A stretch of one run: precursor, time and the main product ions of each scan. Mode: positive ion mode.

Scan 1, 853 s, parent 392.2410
289.2460:5
290.1974:14
306.2040:4
307.2439:16
308.2327:48
309.2240:5
364.3968:3
374.3236:100

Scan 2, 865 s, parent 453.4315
192.2274:3
226.2054:55
227.1862:100
228.2509:56
253.2851:4
311.3632:3
320.3853:12
351.3128:3
368.3530:3
371.1706:4
379.3597:4
393.2721:4
395.4145:5
435.4218:27
436.4921:8

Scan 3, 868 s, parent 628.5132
140.0970:3
377.3451:3
474.5414:11
489.4873:8
515.4136:8
516.4178:100
517.5396:16
610.6639:3
611.6091:7
613.6562:4

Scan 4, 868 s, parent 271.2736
108.8576:49
147.9070:47
148.0120:48
158.0750:49
171.1370:58
187.1117:64
215.1444:100

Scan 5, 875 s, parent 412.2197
257.0892:7
271.0923:3
298.0793:4
313.1517:18
355.1497:100
356.1574:54
412.2198:21

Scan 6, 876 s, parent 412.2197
313.1732:8
355.1864:38
356.1839:100
357.2511:6
369.2702:15
394.3599:4

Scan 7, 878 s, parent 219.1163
89.1123:7
91.0783:100
105.0712:5
107.0398:10
121.1051:22
124.0788:10
130.9932:6
133.1395:14
141.0877:77
142.0802:4
145.1471:7
149.1163:11
151.0845:5
159.0543:5
161.0776:20
173.1733:22
175.0950:3
177.1419:29
184.1082:6

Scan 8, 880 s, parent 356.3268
227.1403:26
243.3057:4
271.2292:18
287.2580:8
288.1294:9
295.3540:4
299.2809:4
300.2659:9
311.3038:3
313.2293:10
320.2660:100
321.2128:3
338.4030:25
339.2548:20
341.0985:4

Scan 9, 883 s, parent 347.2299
149.0478:4
155.0959:4
202.0571:6
205.2222:5
206.1062:71
219.1674:5
220.1401:100
221.2163:15
234.1628:67
245.2930:3
248.3072:20
262.2859:7
263.1969:4
273.2944:9
287.2128:16
288.2622:9
289.1659:4
291.3497:4
301.3204:4
303.3697:5
305.2399:4
329.3929:41

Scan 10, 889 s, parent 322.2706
124.1615:4
138.9971:4
168.1287:6
184.0217:5
189.0609:5
196.1900:5
198.1926:12
207.2474:6
208.1414:3
238.2120:3
248.2556:5
262.2320:8
264.2803:6
269.1628:6
276.0375:4
277.2279:5
286.3300:11
287.3181:16
303.7172:9
304.3597:84
305.3695:100

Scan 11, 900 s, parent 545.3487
165.0845:6
184.0537:34
185.1055:11
204.9332:6
242.0976:7
266.2131:10
282.2574:29
283.2469:11
284.1483:31
309.2271:7
318.2937:5
334.3087:8
373.2521:6
431.4614:7
442.9998:14
447.4916:7
460.3924:5
463.4538:13
482.5372:10
485.2082:11
486.4767:19
491.5459:7
501.5020:8
509.3755:25
510.1490:7
527.4067:100
528.3927:11
535.1622:18

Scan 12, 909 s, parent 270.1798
102.1230:9
123.0311:5
124.0366:6
133.0573:5
152.1202:5
164.1379:4
174.1850:6
192.1602:3
196.1539:5
207.0248:14
211.1761:18
214.0828:6
216.1403:5
217.1119:4
223.0863:5
224.2848:3
234.2585:56
235.2349:25
238.2682:3
240.2236:6
242.2879:8
251.2340:5
252.1808:72
253.1443:100

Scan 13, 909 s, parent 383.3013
149.0596:5
149.0959:3
157.8968:100
248.1983:11
251.1974:4
309.2389:5
313.1789:4

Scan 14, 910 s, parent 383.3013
135.0204:5
149.1057:4
163.0922:6
170.1302:4
219.2111:6
233.1671:4
236.1869:5
245.0562:6
248.2807:5
251.1948:18
253.2508:10
261.1028:54
265.2581:7
271.2839:12
294.2222:7
295.2804:29
310.3591:6
311.3066:23
313.2407:25
323.3371:35
324.2925:11
337.3632:15
338.3063:4
339.4062:7
347.4123:8
355.3465:9
365.4158:100
366.3130:14

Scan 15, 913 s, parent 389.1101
148.9628:7
157.0797:8
161.0323:9
203.0949:7
205.2388:7
207.0008:8
217.2463:10
230.0920:7
232.1540:10
249.2269:9
260.1329:11
276.0686:9
277.1569:7
293.1623:6
312.2997:13
315.3682:9
329.2980:11
332.1570:37
333.2200:19
342.3788:7
344.2064:10
345.0785:9
346.1463:7
347.2377:15
361.0069:23
370.3408:13
371.3289:100
372.4052:23

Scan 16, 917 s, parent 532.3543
319.1090:4
375.1714:100
431.2336:86
487.2965:30
532.3528:9

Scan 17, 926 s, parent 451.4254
92.0728:6
104.1061:15
119.8656:6
128.9535:31
137.0109:7
159.9901:6
165.0305:35
184.0722:6
240.0995:6
284.8752:6
294.1106:6
339.0385:19
357.4206:6
395.1011:100

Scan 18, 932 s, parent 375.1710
263.0463:27
291.1938:5
319.1086:100
375.1714:100

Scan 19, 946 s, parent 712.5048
319.1090:11
375.1717:100
431.2339:30
487.2966:4

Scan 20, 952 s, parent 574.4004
185.9815:8
231.0268:15
245.2741:6
315.2590:7
349.0438:9
361.2657:19
386.2921:13
389.4378:100
403.1741:10
425.3689:6
428.3192:8
431.3822:14
434.3549:6
437.4485:6
448.3543:12
470.6723:12
471.4557:7
485.1437:6
487.4395:61
489.4189:25
515.3066:8
523.1388:6
529.5368:24
530.3920:6
534.5456:7
556.4766:31
557.5566:19
566.6334:8

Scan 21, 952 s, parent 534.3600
319.1090:4
320.1126:14
321.1143:12
375.1711:16
376.1745:82
377.1775:100
432.2367:14
433.2396:34
489.3001:5

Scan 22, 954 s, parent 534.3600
432.2968:10
433.3236:22
488.3721:19
489.3976:100

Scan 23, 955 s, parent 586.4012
132.8828:8
276.1647:8
416.5055:9
419.4188:8
431.3994:13
456.3557:14
473.3642:13
474.9360:11
487.3887:60
488.2077:11
501.0576:19
501.7459:8
525.2522:12
526.4533:22
527.6663:23
528.6168:9
530.4342:12
539.4030:8
543.5325:7
544.3997:8
547.5118:15
550.3622:13
551.4523:9
561.3317:7
563.4160:7
568.3821:56
569.5981:100
576.9308:7

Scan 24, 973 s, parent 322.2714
84.1085:3
150.0068:4
170.0856:5
196.1742:5
208.2532:3
210.0070:4
220.1853:5
231.1478:6
238.1334:8
245.2413:6
250.2744:4
262.2420:6
262.9973:5
269.3080:3
276.2206:6
277.2609:15
278.2664:5
287.3009:23
303.2355:7
304.3263:76
305.2098:100

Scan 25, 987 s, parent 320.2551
135.1479:10
147.0982:9
149.0508:6
151.1116:10
161.1992:9
163.2133:6
177.1391:13
179.0809:9
183.1475:5
191.1153:6
197.1496:5
209.0156:13
223.1751:6
229.2556:11
233.1801:5
237.0551:7
245.2413:7
261.2774:14
263.2278:16
265.1930:24
275.3353:5
276.2649:10
279.2129:12
285.2438:20
293.1685:12
303.2895:100
304.3690:12
305.2102:10

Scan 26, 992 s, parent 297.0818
219.0883:14
261.3234:6
262.2025:7
279.2124:31
280.2901:16
281.0546:100

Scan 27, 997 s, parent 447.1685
85.1007:7
99.1345:5
141.1459:19
159.0107:7
187.1184:5
215.1493:12
223.1011:8
241.0465:6
259.1613:6
271.3356:18
279.1512:22
280.2573:3
289.2077:33
307.1440:7
325.2621:3
335.2401:100
387.2641:4
389.2573:6
391.1866:82
403.3048:3
429.4023:27
430.5118:5
431.2411:41
441.0870:4

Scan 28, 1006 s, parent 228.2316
69.9591:4
126.0790:12
128.1110:10
130.9325:5
137.0795:6
141.1319:5
145.1063:5
154.0732:17
170.0421:23
171.2161:3
172.1706:7
191.2469:7
193.1295:100
193.7704:15
195.2061:9
208.1875:6
210.2154:37
212.1949:3

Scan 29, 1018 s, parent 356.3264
151.1819:5
225.2790:7
233.2538:7
235.1674:8
244.2419:14
255.1829:6
256.1629:8
268.2215:27
269.1975:5
270.0840:3
271.0996:9
271.9655:5
274.3336:8
296.3200:12
298.2253:14
299.2728:16
310.3608:5
312.1926:5
313.6612:11
320.2792:100
321.2923:10
325.3484:3
329.2849:7
338.3163:93
339.3739:19
347.3488:6

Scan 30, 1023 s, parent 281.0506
109.0703:4
123.0440:9
136.9729:5
149.1323:4
151.0994:5
164.9389:5
179.1895:4
183.1505:4
189.1432:4
197.1275:5
199.2267:5
207.2050:3
211.1762:4
223.1287:7
225.2670:5
239.1884:6
245.2520:45
246.1794:45
253.2112:5
263.2253:100
264.2749:83

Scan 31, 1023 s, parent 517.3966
363.2737:10
364.2820:3
388.2811:6
431.3361:100
461.3338:10
487.3980:10
517.3965:87

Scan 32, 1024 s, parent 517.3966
362.3030:9
363.3161:4
364.3515:20
390.4650:6
430.2043:3
431.3535:100
444.3898:4
460.7108:4
461.3647:21
487.4227:35
499.4221:13
500.3858:11

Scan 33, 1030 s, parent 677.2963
334.3455:9
409.1997:3
471.2621:22
471.9698:3
477.4056:3
523.5157:6
557.5549:4
590.6644:4
591.4664:3
592.4152:13
601.7040:6
616.5806:4
619.6455:6
621.3384:100
622.3902:15
643.3743:4
645.7032:5
655.7780:3
659.4130:12
660.3988:8

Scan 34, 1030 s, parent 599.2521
175.0152:13
181.0258:20
184.0733:22
227.0466:17
231.0780:5
257.0562:7
283.1089:14
313.1195:100
369.1821:21
487.1281:18
543.1899:53
599.2578:6

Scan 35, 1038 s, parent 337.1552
95.0849:5
97.0719:2
109.1008:5
119.0415:2
123.1162:5
128.0709:2
134.9567:2
135.0796:3
137.1323:3
274.8186:3
319.2591:5
337.1553:100

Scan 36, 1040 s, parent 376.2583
134.9968:15
149.0433:7
181.1729:8
183.1061:16
184.8701:9
193.0079:10
209.2450:12
219.1295:9
235.2094:8
239.2793:7
249.2698:9
254.2306:10
264.2464:7
288.0390:11
293.1617:29
302.3105:19
303.2312:8
313.1670:13
316.2829:30
319.2838:20
320.2530:52
331.3051:14
335.2213:12
344.3151:10
351.7830:8
358.4259:53
359.3164:100
360.2032:10

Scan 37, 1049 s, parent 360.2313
121.9667:4
177.0427:16
191.0417:4
204.2319:4
211.0133:6
221.0842:25
239.2349:8
264.2591:5
275.0884:41
275.9102:12
277.3434:8
286.1870:5
297.2044:15
300.2970:16
301.0348:8
304.1981:6
306.1732:15
315.1909:11
316.1690:11
318.3344:18
319.3499:6
324.2619:25
325.2131:28
332.2650:16
333.3114:6
341.2733:7
342.2679:100
343.3136:97

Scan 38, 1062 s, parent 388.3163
143.1311:4
183.0190:4
185.0843:6
195.1054:8
211.2065:3
218.1712:14
236.1321:9
241.0563:11
246.1266:5
266.2982:5
269.2699:24
273.2161:8
291.1822:4
305.2902:4
320.1883:7
325.2871:19
328.2499:17
332.2224:25
343.3366:31
344.2166:9
345.3311:12
347.3033:9
348.2981:5
352.3415:6
356.2808:10
357.9502:4
370.4517:49
371.3396:100

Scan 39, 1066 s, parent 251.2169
98.9399:3
109.0860:9
117.0621:4
121.0862:7
123.1012:14
137.1410:12
149.1862:8
175.1184:6
177.0065:3
191.1998:6
215.2023:4
217.2382:42
233.2110:39
234.2115:15
235.2834:100

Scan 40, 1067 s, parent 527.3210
135.0135:8
191.0609:58
342.3834:4
398.1365:50
439.4768:5
443.2262:4
445.3275:3
454.1835:42
467.3985:4
469.3743:5
483.2575:3
484.4021:9
508.6727:5
509.4300:47
510.3869:100

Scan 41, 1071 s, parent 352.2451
149.0983:9
149.9493:8
151.1577:8
152.1596:6
163.1102:6
165.1342:62
166.1401:9
179.1907:7
192.1620:7
193.0959:36
194.1111:100
210.1607:64
211.2015:6
212.0830:8
222.2044:7
230.2659:10
231.2091:5
236.2571:6
238.1824:11
261.2162:9
276.2355:9
292.2421:24
299.3658:5
308.1247:11
334.3441:92
335.3817:57
336.2207:6
350.2937:13

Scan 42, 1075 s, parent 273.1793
96.9687:8
113.0363:9
125.0920:7
135.0149:33
145.0654:6
147.0783:17
149.0417:48
159.1310:14
161.1386:11
163.0970:6
165.1469:6
167.0819:27
175.1313:16
183.0871:6
185.1340:5
189.2148:20
191.2129:6
199.1210:15
203.1725:36
215.1076:14
217.0912:67
231.2357:6
232.0367:5
237.0298:11
241.1079:15
245.2394:19
255.3127:100
256.1574:32

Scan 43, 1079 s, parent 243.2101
95.0533:6
109.0878:9
119.0808:5
121.0582:17
123.1047:5
130.9903:22
133.0282:15
135.0657:13
145.0541:31
147.1085:36
148.9925:13
159.0481:51
161.1096:39
163.1692:8
173.1122:100
175.1683:20
187.1222:78
201.1325:44
215.1490:41
225.2800:3

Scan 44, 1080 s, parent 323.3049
97.0508:7
123.1051:17
137.0469:6
139.1098:4
151.1718:5
171.1667:4
177.0651:3
181.1572:6
191.1922:4
195.0771:4
211.0517:4
219.1575:7
229.2408:6
233.2813:6
235.1467:7
247.2933:3
263.2866:5
265.1589:6
267.1894:10
268.1935:22
278.2761:64
281.0596:10
287.2739:29
296.3142:4
305.2393:100
306.3656:13
307.2419:16

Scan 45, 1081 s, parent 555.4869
137.1268:4
163.1256:4
173.1509:3
177.1657:4
243.2307:16
261.2406:27
278.2134:100
279.0240:3
328.2409:4
415.2999:71
470.2600:4
495.4794:5
497.3271:7
514.4382:4
537.3827:7
538.3335:8
539.5485:7
547.2203:6

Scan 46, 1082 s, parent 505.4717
228.1212:4
243.2343:18
261.2008:23
278.2159:100
299.2247:3
363.3338:11
364.2807:92
379.2726:3
385.7660:4
431.2875:4
447.4846:3
449.1816:17
461.4275:3
462.3203:5
470.3734:4
487.3320:36
488.3301:32

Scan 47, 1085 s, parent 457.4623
104.0976:5
202.8935:5
228.2317:47
229.2353:100
230.2380:46
335.0786:5
343.0980:5
382.6737:5
399.7816:5

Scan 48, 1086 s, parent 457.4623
228.1824:55
229.1747:100
230.1640:53

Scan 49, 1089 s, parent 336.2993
81.9777:5
117.0070:10
137.1252:10
149.0347:8
180.1002:10
186.1327:14
192.1670:9
194.1295:13
197.1761:18
207.1100:9
220.1866:5
223.1606:10
224.2552:21
235.1289:5
245.2305:9
250.2578:14
267.3187:12
268.1005:8
276.2582:13
278.2661:5
280.3088:13
290.2961:17
293.2129:5
294.2935:17
301.3587:6
318.3080:100
319.3829:74
320.3625:9

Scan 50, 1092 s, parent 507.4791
184.1423:6
277.2764:6
280.3067:7
291.2947:7
323.3940:5
336.3323:5
361.4172:5
363.3528:12
366.2991:13
369.9214:10
375.3065:8
394.3850:8
417.3272:5
422.2927:17
423.3006:6
431.3973:21
433.5051:7
447.3936:51
449.3106:8
451.3076:10
461.4774:7
462.6707:9
463.3352:16
465.4430:6
480.4058:8
489.4204:100
490.5182:53
499.0362:5

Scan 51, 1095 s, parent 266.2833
81.0476:15
83.0591:12
95.1150:14
97.0151:30
99.0724:8
109.0233:32
111.1283:9
116.1011:3
123.0724:10
134.9260:4
139.1631:4
147.0324:3
152.0361:10
163.1414:3
169.1084:4
170.0504:6
177.1749:3
178.0551:5
182.1367:4
193.0851:10
207.2001:20
220.2563:10
236.1967:5
248.2357:55
249.2396:100
266.2804:71

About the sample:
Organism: Homo sapiens
Mass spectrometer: LTQ Orbitrap Velos
Preparation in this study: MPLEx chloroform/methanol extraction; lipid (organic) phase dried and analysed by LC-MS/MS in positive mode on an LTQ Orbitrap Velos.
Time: 12 hours
Method: lipidomics, positive mode
Treatment: MERS-CoV delta4b mutant infection
Material: Calu-3 2B4 cells
Title: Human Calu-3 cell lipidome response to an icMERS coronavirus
